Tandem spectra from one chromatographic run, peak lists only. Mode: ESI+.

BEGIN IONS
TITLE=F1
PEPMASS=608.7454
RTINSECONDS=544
87.0533 226
115.0818 175
117.0971 487
157.1093 146
175.1369 172
371.2404 147
389.2556 387
447.2989 472
505.3381 258
563.3773 250
605.4013 619
605.7334 999
606.0710 601
606.4019 284
END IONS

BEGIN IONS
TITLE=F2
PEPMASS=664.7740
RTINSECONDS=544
87.0510 145
117.0975 263
133.0933 102
157.1276 89
175.1376 121
233.1798 81
389.2542 131
447.2941 239
462.2791 99
491.3078 123
505.3359 178
563.3810 143
621.4174 104
664.7738 999
END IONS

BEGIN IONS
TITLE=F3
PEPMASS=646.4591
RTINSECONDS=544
117.0965 528
175.1371 445
233.1791 224
313.2025 218
389.2534 358
393.2119 234
447.2944 580
505.3353 426
563.3773 320
621.4178 226
643.4088 226
644.0844 785
644.4206 999
644.7589 770
END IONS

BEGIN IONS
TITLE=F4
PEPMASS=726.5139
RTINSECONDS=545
99.0870 449
115.0819 439
117.0974 999
133.0921 351
157.1280 335
175.1375 547
233.1783 388
389.2538 493
447.2924 620
505.3362 615
563.3776 548
621.4167 300
679.4598 332
723.4790 446
END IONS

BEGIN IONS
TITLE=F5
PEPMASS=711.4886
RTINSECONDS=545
89.0666 290
99.0872 464
115.0817 355
117.0981 999
133.0914 631
157.1268 291
175.1377 679
177.1169 543
233.1812 339
363.2028 263
667.4216 255
708.1270 680
708.4645 897
708.7991 432
END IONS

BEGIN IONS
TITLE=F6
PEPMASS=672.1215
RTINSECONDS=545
117.0971 141
157.1271 84
233.1826 76
447.2973 71
505.3329 75
649.4290 124
649.7637 96
650.1019 86
668.7630 121
669.1010 173
669.4337 999
669.7713 89
669.9339 817
670.4380 400
END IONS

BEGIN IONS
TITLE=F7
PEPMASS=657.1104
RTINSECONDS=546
87.0508 440
115.0822 357
117.0971 815
133.0925 566
175.1405 434
389.2556 377
447.2957 631
634.7576 649
635.0867 573
635.4167 537
654.0835 841
654.4214 999
654.7622 686
655.0806 527
END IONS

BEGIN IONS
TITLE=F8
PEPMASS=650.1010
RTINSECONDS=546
115.0813 107
117.0968 213
133.0920 137
175.1382 165
313.2012 107
389.2536 296
393.2114 138
447.2924 198
469.2917 102
505.3363 194
563.3766 177
621.4181 115
625.3784 115
650.0989 999
END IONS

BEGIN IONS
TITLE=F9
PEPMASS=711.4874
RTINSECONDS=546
87.0515 500
99.0873 580
115.0810 410
117.0969 999
133.0913 780
157.1275 361
166.0955 295
175.1383 495
177.1194 381
707.7953 321
708.1263 690
708.4642 681
708.7898 377
709.4705 312
END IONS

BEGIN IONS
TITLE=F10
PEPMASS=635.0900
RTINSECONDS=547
117.0974 117
133.0919 68
175.1379 90
331.2062 56
349.1849 59
389.2511 152
447.2932 155
505.3345 99
563.3683 105
581.3523 56
621.4166 86
632.0621 61
632.4098 79
635.0880 999
END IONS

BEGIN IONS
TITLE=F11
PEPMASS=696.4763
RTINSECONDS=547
87.0512 277
89.0668 360
99.0867 307
115.0834 315
117.0966 697
133.0927 741
157.1257 393
175.1374 599
177.1172 403
233.1786 338
693.4545 999
693.7886 632
694.1257 537
694.4484 317
END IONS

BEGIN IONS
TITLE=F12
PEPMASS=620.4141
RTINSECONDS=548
99.0869 42
117.0977 122
133.0922 57
175.1369 66
313.2018 46
331.2146 43
371.2462 55
389.2540 94
425.2673 46
447.2936 132
505.3370 118
563.3798 82
595.3668 52
620.4136 999
END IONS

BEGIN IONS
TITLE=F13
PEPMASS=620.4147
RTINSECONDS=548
115.0820 60
117.0969 122
133.0920 77
157.1264 56
175.1394 100
313.2017 79
363.2028 61
389.2519 142
425.2658 51
447.2943 156
454.2842 69
505.3365 143
563.3801 92
620.4123 999
END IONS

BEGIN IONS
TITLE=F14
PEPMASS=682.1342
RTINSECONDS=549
115.0824 245
117.0967 689
133.0917 500
144.0847 214
175.1374 556
177.1179 320
233.1799 263
447.2900 301
505.3308 294
667.4190 258
678.7812 621
679.1161 999
679.4503 966
679.7833 300
END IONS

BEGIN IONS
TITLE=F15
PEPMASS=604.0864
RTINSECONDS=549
117.0979 999
133.0927 322
157.1273 377
175.1371 669
233.1791 354
313.2050 463
377.2154 457
389.2547 911
447.2977 986
505.3344 830
551.3384 367
563.3740 570
600.7287 334
601.0638 467
END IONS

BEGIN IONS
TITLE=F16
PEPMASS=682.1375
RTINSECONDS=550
87.0517 500
89.0680 332
99.0871 356
115.0816 313
117.0977 999
133.0925 552
175.1389 619
389.2526 450
505.3283 304
563.3817 299
637.4148 320
678.7850 623
679.1104 844
679.4584 804
END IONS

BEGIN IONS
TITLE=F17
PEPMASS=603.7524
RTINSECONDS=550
99.0879 475
117.0969 925
175.1386 488
233.1825 428
313.2047 356
331.2093 424
377.2212 460
389.2526 999
447.2951 951
505.3379 732
563.3782 531
600.3905 606
600.7299 999
601.0630 582
END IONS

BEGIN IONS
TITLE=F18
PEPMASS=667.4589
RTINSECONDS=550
87.0516 389
99.0862 278
115.0810 237
117.0969 444
133.0919 365
157.1282 259
175.1378 342
177.1184 215
389.2524 191
447.2901 213
664.1050 584
664.4422 999
664.7780 458
665.1082 238
END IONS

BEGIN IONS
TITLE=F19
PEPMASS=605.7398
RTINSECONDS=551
117.0967 91
157.1101 54
175.1373 53
313.2065 54
331.2146 70
389.2546 110
390.2580 56
447.2965 162
461.2891 47
490.3121 51
505.3369 114
563.3783 72
603.4173 85
605.7386 999
END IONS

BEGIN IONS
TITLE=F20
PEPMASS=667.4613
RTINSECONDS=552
87.0516 539
99.0875 367
115.0815 407
117.0979 999
133.0923 525
157.1292 607
175.1392 642
177.1182 358
389.2495 389
447.2915 579
505.3307 373
664.1026 732
664.4417 880
664.7718 339
END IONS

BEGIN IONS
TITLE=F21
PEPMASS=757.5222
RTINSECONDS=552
117.0973 115
157.1087 40
157.1284 50
175.1381 104
186.1291 51
233.1800 55
389.2530 90
447.2956 105
505.3377 101
563.3776 85
621.4188 79
679.4638 62
737.5039 52
757.5223 999
END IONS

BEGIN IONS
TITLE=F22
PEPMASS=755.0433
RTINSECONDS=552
99.0869 297
115.0809 282
117.0973 999
157.1283 394
175.1385 733
186.1298 316
233.1797 534
389.2537 509
447.2946 565
505.3355 510
563.3795 448
621.4200 411
679.4628 326
751.8217 368
END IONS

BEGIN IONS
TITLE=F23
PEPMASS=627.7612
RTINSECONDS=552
103.0475 417
117.0976 702
157.1286 666
175.1384 769
313.1996 372
389.2536 720
447.2935 629
505.3367 352
563.3798 436
605.4089 504
621.4186 496
624.7484 999
625.0776 682
625.4131 558
END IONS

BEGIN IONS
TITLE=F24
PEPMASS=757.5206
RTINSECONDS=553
115.0814 37
117.0970 107
157.1099 35
175.1376 87
186.1283 49
233.1781 43
389.2538 84
447.2945 107
505.3379 91
563.3773 85
621.4182 77
679.4590 69
737.5052 59
757.5209 999
END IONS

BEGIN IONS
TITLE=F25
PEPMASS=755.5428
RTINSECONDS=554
99.0876 258
115.0814 275
117.0971 999
157.1275 344
175.1384 626
186.1296 248
233.1785 344
389.2545 511
447.2942 517
505.3361 666
563.3767 453
621.4213 435
679.4620 424
737.4999 271
END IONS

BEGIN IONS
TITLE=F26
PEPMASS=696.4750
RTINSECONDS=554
87.0504 304
117.0961 230
175.1365 213
389.2541 158
447.2945 133
505.3370 133
563.3771 120
621.4207 118
679.4603 122
692.7829 505
693.1203 862
693.4531 999
693.7866 487
694.1202 122
END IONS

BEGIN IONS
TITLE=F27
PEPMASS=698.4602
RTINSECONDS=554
87.0506 144
99.0879 43
117.0973 122
144.0833 44
175.1376 72
233.1804 43
389.2508 67
447.2934 77
505.3351 71
563.3738 58
679.4477 45
696.4227 53
696.7536 75
698.4568 999
END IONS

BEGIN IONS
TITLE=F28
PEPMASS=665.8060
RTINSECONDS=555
89.0664 151
117.0972 444
133.0915 203
157.1271 143
175.1378 240
313.2018 140
389.2535 328
447.2951 254
505.3333 286
563.3766 172
621.4205 190
663.4334 868
663.7666 999
664.1018 776
END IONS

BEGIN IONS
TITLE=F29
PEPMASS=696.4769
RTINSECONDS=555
87.0511 270
117.0972 260
157.1273 95
175.1382 190
233.1783 114
447.2923 102
505.3404 96
563.3769 106
621.4220 108
692.7816 539
693.1193 999
693.4543 897
693.7876 410
694.1223 195
END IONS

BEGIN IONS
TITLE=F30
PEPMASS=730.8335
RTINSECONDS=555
87.0503 374
99.0872 413
117.0972 787
133.0914 672
157.1292 472
175.1386 706
177.1174 369
233.1773 324
727.1389 417
727.4724 750
727.8118 873
728.1436 636
728.4947 999
728.9968 752
END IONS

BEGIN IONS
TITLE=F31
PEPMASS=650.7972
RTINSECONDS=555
117.0970 623
133.0928 278
175.1376 364
349.1875 252
389.2487 689
447.2929 604
505.3348 470
563.3758 469
621.4183 248
647.7238 338
648.0614 352
648.3992 252
648.7558 999
649.0912 907
END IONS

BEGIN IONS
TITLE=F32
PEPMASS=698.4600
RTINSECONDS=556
87.0507 176
99.0868 51
117.0966 141
133.0912 62
157.1275 60
175.1389 114
389.2509 114
447.2899 76
505.3356 79
563.3789 59
696.4338 60
696.7322 54
696.7628 62
698.4567 999
END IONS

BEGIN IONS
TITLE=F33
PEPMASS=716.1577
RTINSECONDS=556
87.0516 308
99.0852 341
115.0823 426
117.0973 664
133.0919 612
157.1299 400
175.1384 438
177.1170 384
233.1782 321
447.2902 316
712.4598 407
712.8040 663
713.1360 999
713.4716 573
END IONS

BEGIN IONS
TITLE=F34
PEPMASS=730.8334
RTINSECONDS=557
87.0513 329
99.0873 225
117.0972 680
133.0914 479
157.1275 291
175.1377 514
177.1166 225
233.1790 284
727.1406 466
727.4754 999
727.8098 449
728.1450 309
728.4960 465
728.9937 390
END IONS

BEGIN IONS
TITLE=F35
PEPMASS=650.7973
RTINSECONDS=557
117.0963 316
157.1274 135
175.1385 192
349.1857 142
389.2531 334
447.2901 336
505.3333 321
563.3755 246
621.4172 163
639.3898 169
648.0601 138
648.3972 128
648.7573 851
649.0922 999
END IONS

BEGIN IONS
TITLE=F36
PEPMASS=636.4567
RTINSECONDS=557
99.0870 312
117.0976 735
133.0911 420
175.1384 499
233.1776 360
389.2546 601
447.2946 910
505.3352 684
537.3260 289
563.3763 476
621.4166 551
634.0811 803
634.4149 968
634.7539 999
END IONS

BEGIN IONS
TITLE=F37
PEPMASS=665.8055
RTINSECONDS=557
87.0515 82
117.0978 130
175.1388 106
389.2520 117
393.2115 80
447.2911 153
505.3353 109
563.3749 100
639.7550 95
640.0952 90
662.7317 101
663.4320 939
663.7675 999
664.1022 570
END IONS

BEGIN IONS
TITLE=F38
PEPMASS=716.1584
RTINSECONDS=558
89.0665 389
99.0865 516
115.0812 539
117.0973 999
133.0913 489
157.1267 439
175.1382 652
177.1170 387
233.1808 350
505.3314 372
712.4661 549
712.7990 771
713.1379 763
713.4699 653
END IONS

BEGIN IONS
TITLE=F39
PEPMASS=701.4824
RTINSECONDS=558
87.0505 119
99.0857 111
117.0971 277
133.0925 159
157.1287 134
175.1396 147
177.1172 96
405.2497 102
698.1282 236
698.4532 999
698.7925 189
698.9534 558
699.4573 402
699.9615 110
END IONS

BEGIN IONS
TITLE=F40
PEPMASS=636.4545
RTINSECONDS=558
115.0815 176
117.0972 338
133.0913 230
175.1376 279
389.2544 352
425.2631 185
447.2938 371
505.3343 297
563.3764 258
595.3690 192
621.4216 268
634.0821 839
634.4153 999
634.7522 659
END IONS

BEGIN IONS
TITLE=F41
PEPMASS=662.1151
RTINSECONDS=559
87.0519 371
117.0971 999
175.1380 473
389.2538 597
447.2958 731
505.3336 533
563.3773 456
621.4196 345
639.4248 780
639.7610 488
640.0980 430
658.7653 363
659.0953 756
659.4318 298
END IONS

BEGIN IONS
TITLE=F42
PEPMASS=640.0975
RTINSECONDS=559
117.0964 148
175.1384 91
331.2119 96
363.1995 80
389.2510 213
425.2651 88
447.2939 246
454.2852 67
505.3364 164
512.3279 116
537.3286 80
563.3798 178
621.4211 92
640.0945 999
END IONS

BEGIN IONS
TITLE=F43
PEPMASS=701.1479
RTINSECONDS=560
89.0670 182
99.0877 190
115.0821 213
117.0969 512
133.0916 323
157.1284 226
175.1385 317
177.1173 220
697.7884 184
698.1244 369
698.4553 999
698.7966 285
698.9576 731
699.4605 364
END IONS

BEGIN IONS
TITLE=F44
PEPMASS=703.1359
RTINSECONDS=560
87.0519 55
99.0866 65
117.0974 144
133.0921 80
175.1375 81
177.1180 54
233.1814 55
389.2487 55
419.2652 55
447.2895 64
563.3735 51
699.4637 65
700.4507 52
703.1343 999
END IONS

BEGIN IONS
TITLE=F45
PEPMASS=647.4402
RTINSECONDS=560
99.0871 480
117.0977 999
175.1374 844
233.1800 555
389.2494 961
447.2955 945
448.3011 353
505.3346 763
563.3788 623
621.4175 667
625.0839 700
625.4242 508
644.4186 684
644.7557 360
END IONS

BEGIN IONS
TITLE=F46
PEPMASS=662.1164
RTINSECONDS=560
115.0815 390
117.0975 800
175.1369 588
233.1788 434
389.2539 528
447.2948 681
505.3313 544
563.3776 540
621.4234 380
639.7565 650
640.1015 386
658.7669 797
659.1014 999
659.4344 724
END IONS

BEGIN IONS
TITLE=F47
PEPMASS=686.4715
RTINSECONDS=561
99.0865 252
117.0975 655
133.0913 413
157.1268 420
175.1384 489
177.1178 284
233.1797 277
447.2938 284
593.3855 256
683.4470 960
683.7838 999
684.1199 667
684.4579 282
684.9630 274
END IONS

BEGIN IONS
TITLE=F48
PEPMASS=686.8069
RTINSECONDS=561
87.0508 303
99.0867 267
115.0826 280
117.0971 833
133.0911 533
157.1285 362
175.1388 395
233.1802 300
391.2320 257
447.2938 326
505.3329 311
683.4473 835
683.7856 999
684.1238 581
END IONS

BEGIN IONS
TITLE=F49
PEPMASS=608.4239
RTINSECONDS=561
117.0975 684
175.1374 596
233.1815 350
389.2536 989
391.2326 436
447.2959 999
449.2705 386
505.3362 684
507.3188 348
563.3754 539
565.3577 437
605.0728 377
605.4030 749
605.7357 363
END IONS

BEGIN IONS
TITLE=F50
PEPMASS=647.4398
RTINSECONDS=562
99.0864 487
117.0973 804
133.0916 537
175.1383 478
233.1805 607
389.2533 888
447.2931 999
505.3391 712
563.3751 461
621.4182 823
624.7544 623
625.0881 744
625.4281 743
644.0823 475
END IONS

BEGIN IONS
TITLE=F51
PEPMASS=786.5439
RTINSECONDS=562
117.0973 79
157.1095 36
157.1277 32
175.1381 77
186.1289 38
233.1790 34
389.2537 77
447.2957 80
505.3344 78
563.3780 87
621.4202 77
679.4608 53
737.5024 43
786.5417 999
END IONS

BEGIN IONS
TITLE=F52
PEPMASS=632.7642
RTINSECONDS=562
103.0459 290
117.0973 828
175.1371 412
313.2032 493
389.2520 585
447.2940 999
505.3349 917
563.3736 569
610.0740 452
610.4071 681
610.7409 270
621.4108 324
629.4167 425
629.7474 480
END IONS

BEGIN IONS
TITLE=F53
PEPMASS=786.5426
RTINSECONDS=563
117.0975 86
157.1266 35
175.1385 58
186.1291 47
233.1783 43
331.2123 30
389.2528 90
447.2943 100
505.3356 94
563.3782 94
621.4185 74
679.4582 70
737.5032 50
786.5422 999
END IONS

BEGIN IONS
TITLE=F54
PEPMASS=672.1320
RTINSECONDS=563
87.0500 290
99.0872 323
115.0808 281
117.0969 643
133.0908 476
175.1390 530
177.1177 309
233.1787 362
389.2527 284
447.2918 361
668.7741 616
669.1104 999
669.4396 880
669.7720 384
END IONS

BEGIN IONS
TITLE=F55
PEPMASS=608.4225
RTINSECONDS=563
117.0973 369
157.1266 227
175.1398 292
233.1795 234
389.2535 651
391.2325 228
447.2936 718
449.2715 239
505.3349 442
507.3170 237
563.3748 331
605.0651 810
605.3985 999
605.7353 392
END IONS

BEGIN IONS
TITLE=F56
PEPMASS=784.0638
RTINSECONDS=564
117.0969 333
175.1383 371
233.1786 195
389.2542 245
447.2941 310
505.3354 314
563.3771 283
621.4202 255
679.4608 201
737.5018 175
780.8490 793
781.1826 999
781.5159 728
781.8531 352
END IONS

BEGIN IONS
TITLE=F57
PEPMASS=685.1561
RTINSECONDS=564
115.0821 175
117.0969 392
133.0915 190
157.1275 175
175.1382 299
233.1805 198
389.2507 190
447.2935 302
505.3361 297
563.3746 189
621.4177 278
682.7811 806
683.1144 999
683.4480 860
END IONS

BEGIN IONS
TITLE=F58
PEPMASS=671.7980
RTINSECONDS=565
115.0816 313
117.0965 976
133.0907 327
175.1385 687
233.1813 342
389.2488 372
447.2930 595
505.3332 605
563.3741 508
621.4138 386
668.4390 831
668.7774 999
669.1133 731
669.4394 674
END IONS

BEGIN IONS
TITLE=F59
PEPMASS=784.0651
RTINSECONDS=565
117.0972 455
175.1374 411
186.1291 244
389.2541 352
447.2943 438
505.3361 446
563.3762 333
621.4196 306
679.4620 347
737.5026 244
780.8474 988
781.1824 999
781.5191 848
781.8550 459
END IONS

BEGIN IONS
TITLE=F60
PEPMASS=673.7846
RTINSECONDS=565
87.0512 54
117.0966 110
133.0911 48
157.1287 55
175.1372 94
313.2015 46
349.1873 46
389.2531 112
418.2587 47
447.2943 118
505.3318 104
563.3770 88
621.4123 67
673.7840 999
END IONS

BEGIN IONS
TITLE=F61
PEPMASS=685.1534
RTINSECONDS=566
117.0972 269
133.0917 151
175.1371 168
389.2511 193
447.2936 251
505.3338 197
563.3776 168
621.4156 210
659.1093 118
659.4388 123
679.4609 134
682.7817 986
683.1136 999
683.4501 807
END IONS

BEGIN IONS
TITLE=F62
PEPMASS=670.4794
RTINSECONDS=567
117.0971 352
133.0921 179
175.1379 273
349.1836 176
389.2503 349
447.2947 375
505.3292 302
563.3771 300
621.4196 231
667.4092 241
667.7493 176
668.1041 816
668.4417 999
668.7767 688
END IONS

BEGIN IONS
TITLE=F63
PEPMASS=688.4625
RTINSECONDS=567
117.0970 150
157.1284 59
175.1372 66
233.1796 63
389.2538 92
411.2495 56
447.2960 125
505.3359 104
563.3759 75
621.4207 96
625.3812 70
679.4620 66
683.4199 70
688.4584 999
END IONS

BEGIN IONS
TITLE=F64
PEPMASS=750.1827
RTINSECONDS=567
87.0520 310
99.0865 356
115.0812 296
117.0972 794
133.0920 514
157.1279 359
175.1387 703
177.1169 308
233.1807 236
447.2949 240
746.4880 651
746.8232 999
747.1604 782
747.4908 484
END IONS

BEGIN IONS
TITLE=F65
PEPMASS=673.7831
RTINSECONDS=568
117.0965 112
157.1099 58
175.1374 107
186.1286 57
331.2081 69
349.1854 58
389.2491 98
418.2579 65
447.2921 140
505.3347 159
563.3746 90
621.4192 111
639.3916 69
673.7823 999
END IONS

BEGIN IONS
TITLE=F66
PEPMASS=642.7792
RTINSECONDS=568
117.0970 999
133.0921 474
157.1277 569
175.1373 677
389.2532 460
447.2967 771
505.3376 479
563.3808 406
621.4150 402
639.1702 376
639.4189 946
639.7598 590
640.0946 350
640.4229 409
END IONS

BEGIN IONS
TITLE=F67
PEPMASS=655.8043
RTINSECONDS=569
117.0975 537
133.0926 307
175.1372 409
177.1169 212
389.2504 329
421.2462 205
447.2958 477
505.3342 391
563.3778 364
595.3659 223
621.4182 341
653.4246 999
653.7623 945
654.0991 817
END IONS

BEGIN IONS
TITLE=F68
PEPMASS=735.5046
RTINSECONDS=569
87.0516 255
89.0655 251
99.0866 457
115.0805 272
117.0978 782
133.0922 372
157.1276 353
175.1377 775
233.1779 287
505.3372 263
731.8160 558
732.1467 802
732.4860 999
732.8162 347
END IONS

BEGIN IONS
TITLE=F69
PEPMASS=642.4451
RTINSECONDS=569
117.0967 999
133.0913 384
157.1282 333
175.1380 605
389.2523 466
435.2595 330
447.2959 742
505.3391 680
563.3760 413
621.4188 407
639.1635 452
639.4213 881
639.7571 450
640.4146 396
END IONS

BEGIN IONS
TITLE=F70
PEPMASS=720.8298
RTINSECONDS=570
87.0506 368
89.0676 325
99.0866 408
115.0808 356
117.0965 727
133.0920 494
157.1283 327
175.1375 690
177.1172 399
233.1792 316
711.4561 320
717.4739 753
717.8079 999
718.1458 673
END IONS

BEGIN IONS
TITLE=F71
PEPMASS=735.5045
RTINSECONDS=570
99.0863 247
115.0819 239
117.0976 638
133.0923 322
175.1380 538
177.1182 215
233.1788 274
389.2514 221
447.2885 230
505.3336 365
731.8134 601
732.1459 999
732.4871 594
732.8182 240
END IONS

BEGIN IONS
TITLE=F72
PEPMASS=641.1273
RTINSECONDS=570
117.0978 459
175.1372 342
389.2536 554
432.2733 244
447.2951 530
505.3355 345
563.3748 304
609.3821 284
621.4156 360
638.7541 865
638.9145 275
639.0883 804
639.1634 476
639.4192 999
END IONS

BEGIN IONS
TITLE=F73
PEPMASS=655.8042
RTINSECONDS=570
115.0820 104
117.0968 247
133.0919 106
175.1384 164
233.1795 105
363.2010 107
389.2533 249
447.2955 196
505.3372 232
563.3771 135
621.4153 146
653.4284 999
653.7644 969
654.0995 711
END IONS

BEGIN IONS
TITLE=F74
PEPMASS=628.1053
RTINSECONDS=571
117.0975 999
133.0912 440
175.1376 681
233.1779 436
313.2031 417
389.2534 906
391.2323 449
447.2943 894
449.2762 525
505.3369 857
563.3783 678
621.4211 631
624.7478 521
625.0828 474
END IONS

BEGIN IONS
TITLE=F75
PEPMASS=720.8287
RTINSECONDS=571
87.0516 296
117.0970 713
133.0919 480
175.1378 719
177.1174 334
233.1798 279
447.2943 414
505.3317 299
549.3561 274
679.4620 291
717.1387 772
717.4711 999
717.8067 612
718.1367 270
END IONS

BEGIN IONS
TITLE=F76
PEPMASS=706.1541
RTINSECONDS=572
99.0860 309
115.0816 370
117.0969 810
133.0916 549
157.1277 303
175.1375 397
177.1183 253
419.2624 282
681.4349 255
702.4603 314
702.7994 770
703.1312 999
703.4652 490
703.8026 357
END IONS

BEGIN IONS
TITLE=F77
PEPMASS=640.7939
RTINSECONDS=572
99.0874 102
117.0973 222
133.0911 100
157.1269 102
175.1378 137
389.2506 152
447.2948 281
505.3364 189
563.3792 195
621.4192 108
638.7526 958
638.9102 122
639.0882 999
639.1625 110
END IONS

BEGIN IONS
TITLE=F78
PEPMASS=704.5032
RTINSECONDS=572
99.0865 362
115.0812 223
117.0970 612
133.0919 410
157.1278 219
175.1383 570
233.1793 324
447.2923 280
477.3064 220
621.4209 226
679.4655 237
702.1239 718
702.4612 728
702.7980 999
END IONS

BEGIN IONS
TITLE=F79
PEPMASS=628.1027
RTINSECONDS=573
115.0807 363
117.0976 779
175.1378 425
313.1985 326
389.2516 606
391.2353 439
447.2938 999
468.3006 355
505.3329 622
507.3146 382
563.3781 599
621.4156 522
623.3980 350
624.7437 542
END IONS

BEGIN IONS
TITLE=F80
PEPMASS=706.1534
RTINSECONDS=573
115.0813 321
117.0968 878
133.0912 371
157.1283 353
175.1367 574
233.1784 400
447.2911 488
505.3345 383
621.4164 358
702.4587 388
702.7966 999
703.1313 788
703.4748 342
703.7913 332
END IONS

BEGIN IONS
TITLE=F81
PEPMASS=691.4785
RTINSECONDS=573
99.0856 251
115.0808 323
117.0975 531
133.0910 360
157.1271 360
175.1383 407
447.2903 389
563.3691 230
688.1230 725
688.4584 999
688.7910 568
689.1227 310
689.4529 295
691.4698 224
END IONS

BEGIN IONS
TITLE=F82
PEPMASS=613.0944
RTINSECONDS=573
117.0963 963
175.1370 671
389.2520 600
405.2488 407
446.2914 479
447.2945 999
463.2873 481
505.3342 920
521.3309 432
563.3738 598
579.3727 431
610.0755 386
610.4100 700
611.3939 553
END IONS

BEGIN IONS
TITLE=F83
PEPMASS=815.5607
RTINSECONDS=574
117.0969 70
175.1378 51
186.1288 61
389.2536 71
447.2951 89
505.3369 93
563.3777 77
621.4186 72
679.4597 79
737.5032 53
795.5435 48
813.2266 47
813.5607 52
815.5605 999
END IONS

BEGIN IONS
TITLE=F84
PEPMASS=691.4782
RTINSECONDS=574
87.0511 338
99.0871 429
117.0970 931
133.0914 432
175.1373 506
233.1789 390
389.2522 402
447.2905 398
505.3310 452
563.3724 414
621.4127 362
688.1188 791
688.4616 999
688.7900 519
END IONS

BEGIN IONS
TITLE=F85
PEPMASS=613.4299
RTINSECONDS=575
99.0879 287
117.0969 771
157.1275 348
175.1381 394
389.2534 801
405.2486 456
417.2686 296
446.2860 361
447.2937 999
463.2872 486
475.3067 311
505.3347 725
563.3809 594
611.3896 369
END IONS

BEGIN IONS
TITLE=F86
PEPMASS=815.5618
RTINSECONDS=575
117.0971 85
175.1386 61
186.1291 49
389.2531 71
447.2946 88
505.3349 84
563.3774 74
621.4187 82
679.4619 69
737.5045 53
795.5463 40
812.8934 47
813.2267 56
815.5617 999
END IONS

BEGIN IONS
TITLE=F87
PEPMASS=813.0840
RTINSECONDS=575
117.0973 999
157.1099 430
157.1270 559
175.1380 793
186.1285 421
233.1788 494
389.2529 646
447.2946 867
505.3362 764
563.3773 729
621.4191 630
679.4604 646
737.5006 495
809.8596 427
END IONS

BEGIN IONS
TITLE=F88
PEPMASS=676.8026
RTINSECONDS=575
99.0871 350
115.0813 295
117.0968 649
133.0915 338
175.1379 444
233.1795 265
447.2940 306
521.3293 244
673.4474 818
673.7827 999
673.9550 248
674.1151 591
674.2067 278
674.4545 520
END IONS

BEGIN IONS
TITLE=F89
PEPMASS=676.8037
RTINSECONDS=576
99.0872 375
115.0822 329
117.0966 845
133.0920 416
157.1282 396
175.1384 653
447.2969 428
505.3359 378
563.3776 365
673.4513 791
673.7847 999
674.1191 459
674.2110 478
674.4539 576
END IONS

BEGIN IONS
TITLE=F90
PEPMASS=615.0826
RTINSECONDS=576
117.0974 81
175.1384 51
388.2453 38
389.2546 86
405.2515 33
429.2849 35
446.2859 39
447.2970 98
463.2888 35
475.3066 39
505.3354 93
521.3311 42
563.3771 74
615.0820 999
END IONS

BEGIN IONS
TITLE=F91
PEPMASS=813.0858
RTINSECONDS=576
117.0975 999
157.1271 451
175.1381 885
186.1296 397
233.1786 580
389.2547 649
447.2943 875
505.3362 740
563.3802 775
621.4187 710
679.4600 682
737.5023 505
795.5435 467
809.8630 460
END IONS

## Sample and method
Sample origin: Mus musculus
Instrument: impact
Method: LC-MS C18 positive ESI, maXis Impact
Extract: 50% methanol
Material: feces
Treatment: Trypanosoma cruzi infection (CL+Luc)
Latitude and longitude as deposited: 32.84 N, 117.26 W
Infection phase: post
Time: day 90 post-infection
Health: Chagas disease (infected)
